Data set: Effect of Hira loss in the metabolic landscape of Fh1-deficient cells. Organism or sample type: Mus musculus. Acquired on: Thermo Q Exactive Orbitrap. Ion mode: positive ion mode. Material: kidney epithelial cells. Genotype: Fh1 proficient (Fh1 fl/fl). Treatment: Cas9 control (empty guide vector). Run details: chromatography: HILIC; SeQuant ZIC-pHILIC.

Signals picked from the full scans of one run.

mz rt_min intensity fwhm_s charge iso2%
364.267 5.72 3.9e5 16 - -
185.128 5.72 3.2e5 5 - -
318.154 5.72 3.1e5 17 - -
178.122 5.72 2.4e5 6 - -
324.144 5.72 2.2e5 12 - -
212.081 5.74 5.7e5 16 - -
344.227 5.74 2.9e5 14 - -
116.066 5.76 1.1e6 5 - -
147.076 5.76 7.0e5 14 - -
98.984 5.76 3.7e5 30 - -
266.076 5.76 2.9e5 16 - -
365.251 5.76 2.6e5 17 - -
454.134 5.76 2.5e5 19 - -
452.136 5.76 2.4e5 21 - -
173.092 5.78 2.3e6 34 - -
414.259 5.79 3.4e5 8 - -
96.064 5.83 3.1e5 9 - -
161.092 5.83 2.5e5 22 - -
405.199 5.83 2.5e5 10 - -
126.074 5.85 2.4e5 11 - -
88.076 5.87 1.5e6 27 - -
258.110 5.87 3.2e5 22 - -
168.123 5.87 2.6e5 9 - -
203.139 5.87 2.4e5 24 - -
218.113 5.87 2.2e5 6 - -
170.117 5.87 2.2e5 22 - -
116.103 5.89 4.2e5 5 - -
190.097 5.89 3.5e5 14 - -
283.122 5.89 2.7e5 8 - -
245.149 5.89 2.7e5 9 - -
125.107 5.91 3.8e5 22 - -
205.143 5.91 3.7e5 15 - -
101.060 5.91 2.8e5 7 - -
206.140 5.91 2.5e5 5 - -
612.181 5.93 3.2e5 6 - -
221.138 5.93 3.1e5 20 - -
519.269 5.93 2.4e5 7 - -
180.159 5.93 2.4e5 9 - -
282.119 5.95 2.3e6 15 - -
309.147 5.95 1.1e6 31 - -
442.071 5.97 1.9e6 30 - -
116.055 5.97 7.9e5 10 - -
684.201 5.97 5.1e5 8 1 -
168.113 5.97 4.4e5 15 - -
344.034 5.97 4.0e5 26 - -
165.102 5.97 3.8e5 7 - -
288.202 5.97 3.7e5 8 - -
286.176 5.97 3.6e5 17 - -
300.201 5.97 3.1e5 7 - -
232.137 5.97 3.1e5 27 - -
329.154 5.99 9.1e5 34 - -
195.123 5.99 4.1e5 62 - -
329.163 5.99 4.0e5 16 - -
445.071 5.99 3.3e5 20 - -
156.102 6.03 1.1e6 23 - -
151.096 6.03 4.6e5 43 - -
116.078 6.05 1.2e6 12 - -
116.061 6.05 1.0e6 12 - -
562.409 6.05 5.4e5 14 - -
114.066 6.05 4.9e5 29 - -
116.038 6.07 7.1e5 20 - -
119.078 6.11 2.9e5 14 - -
498.280 6.12 2.7e6 30 1 -
71.069 6.12 1.1e6 21 - -
355.186 6.12 8.8e5 27 - -
270.148 6.12 5.0e5 15 - -
328.161 6.14 2.5e6 37 - -
386.180 6.14 6.2e5 9 - -
116.063 6.16 1.3e6 10 - -
116.080 6.16 8.3e5 20 - -
443.074 6.16 3.4e5 14 - -
444.068 6.18 1.6e6 30 - -
118.071 6.18 3.3e5 7 - -
116.044 6.18 2.5e5 8 - -
113.107 6.20 6.3e5 17 - -
354.202 6.20 5.5e5 28 - -
116.104 6.20 4.1e5 12 - -
221.017 6.20 2.2e5 22 - -
88.076 6.22 1.5e6 8 - -
446.065 6.22 6.3e5 28 - -
219.019 6.22 3.9e5 9 - -
116.093 6.22 3.3e5 5 - -
116.106 6.22 3.3e5 6 - -
330.155 6.22 3.1e5 19 - -
248.169 6.22 2.5e5 6 - -
144.085 6.24 5.8e5 42 - -
428.238 6.24 3.0e5 14 - -
249.123 6.24 2.5e5 19 - -
300.201 6.26 2.2e5 14 - -
407.205 6.26 2.2e5 11 - -
421.200 6.28 2.9e5 8 - -
130.159 6.28 2.3e5 38 - -
98.984 6.30 3.3e5 13 - -
538.162 6.30 3.2e5 29 - -
135.101 6.30 2.5e5 13 - -
205.108 6.30 2.2e5 11 - -
160.133 6.32 2.0e6 15 1 -
219.174 6.34 4.4e5 40 - -
316.175 6.34 2.4e5 6 - -
101.060 6.34 2.2e5 21 - -
88.076 6.36 1.6e6 7 - -
612.181 6.36 2.5e5 28 - -
253.180 6.36 2.2e5 9 - -
79.021 6.40 2.1e6 8 - -
231.124 6.40 5.0e5 69 - -
212.080 6.40 4.6e5 13 - -
125.107 6.40 3.9e5 38 - -
758.220 6.40 3.1e5 20 - -
221.138 6.40 2.4e5 20 - -
118.086 6.42 2.1e6 9 1 -
98.983 6.42 4.1e5 12 - -
285.180 6.42 2.7e5 18 - -
685.202 6.42 2.6e5 33 - -
227.139 6.42 2.4e5 29 - -
332.185 6.46 4.5e5 37 - -
244.128 6.46 4.0e5 29 - -
88.112 6.46 3.8e5 33 - -
232.117 6.46 3.3e5 56 - -
126.102 6.46 3.1e5 31 - -
136.062 6.46 2.9e5 30 - -
257.149 6.48 1.9e6 65 - -
346.031 6.48 4.6e5 25 - -
331.201 6.48 3.3e5 43 - -
235.154 6.48 2.9e5 34 - -
246.133 6.48 2.9e5 43 - -
185.128 6.48 2.7e5 19 - -
142.097 6.48 2.2e5 29 - -
279.159 6.49 6.7e5 56 - -
86.060 6.49 4.5e5 45 - -
113.090 6.49 4.4e5 38 - -
203.103 6.49 4.1e5 25 - -
486.280 6.49 3.2e5 18 - -
185.092 6.49 2.8e5 29 - -
243.149 6.49 2.8e5 28 - -
198.113 6.49 2.7e5 33 - -
112.076 6.49 2.6e5 33 - -
96.064 6.49 2.6e5 21 - -
328.201 6.49 2.4e5 7 - -
123.055 6.51 2.2e6 36 1 -
88.076 6.51 2.0e6 12 - -
225.134 6.51 4.9e5 153 - -
288.143 6.51 4.9e5 53 - -
344.034 6.51 4.8e5 37 - -
111.055 6.51 4.3e5 45 - -
168.113 6.51 3.9e5 38 - -
190.097 6.51 3.7e5 63 - -
230.140 6.51 3.4e5 37 - -
198.124 6.51 3.3e5 37 - -
261.159 6.51 3.2e5 29 - -
127.086 6.51 3.2e5 16 - -
156.138 6.51 3.0e5 37 - -
374.062 6.51 2.7e5 15 - -
372.065 6.51 2.6e5 14 - -
128.082 6.51 2.6e5 6 - -
157.170 6.53 5.0e5 48 - -
129.066 6.53 4.5e5 45 - -
109.076 6.53 3.0e5 26 - -
188.175 6.53 2.8e5 20 - -
271.165 6.53 2.4e5 20 - -
186.222 6.55 4.8e5 48 - -
428.275 6.55 4.6e5 30 1 -
190.050 6.55 2.5e5 13 - -
102.128 6.57 1.0e6 74 - -
74.060 6.57 4.4e5 46 - -
151.123 6.57 3.5e5 86 - -
229.154 6.57 2.6e5 15 - -
299.161 6.57 2.4e5 14 - -
294.133 6.57 2.2e5 26 - -
388.253 6.57 2.2e5 20 - -
370.233 6.59 3.3e5 53 - -
250.988 6.59 2.8e5 21 - -
149.023 6.61 5.6e5 66 - -
353.206 6.61 4.7e5 56 - -
414.259 6.61 4.7e5 16 - -
188.092 6.61 2.3e5 24 - -
298.096 6.63 2.3e5 10 - -
171.096 6.65 9.3e5 45 - -
315.158 6.67 1.7e6 35 1 -
381.179 6.67 3.7e5 36 - -
349.117 6.67 3.3e5 28 - -
405.172 6.69 2.6e5 16 - -
128.070 6.71 1.9e6 10 - -
323.174 6.71 1.0e6 28 - -
270.148 6.71 6.2e5 30 - -
189.123 6.71 5.5e5 29 - -
123.084 6.73 5.6e5 20 - -
200.173 6.73 2.2e5 10 - -
123.044 6.75 1.9e6 8 - -
382.200 6.75 1.2e6 34 - -
656.251 6.75 6.4e5 22 - -
339.158 6.75 5.4e5 13 - -
405.199 6.75 3.9e5 28 - -
226.107 6.75 3.8e5 60 - -
212.060 6.75 3.2e5 37 - -
289.139 6.75 2.5e5 31 - -
786.598 6.75 2.5e5 10 - -
100.112 6.77 3.5e5 42 - -
177.054 6.77 3.1e5 13 - -
258.153 6.79 2.9e5 28 - -
99.055 6.79 2.9e5 36 - -
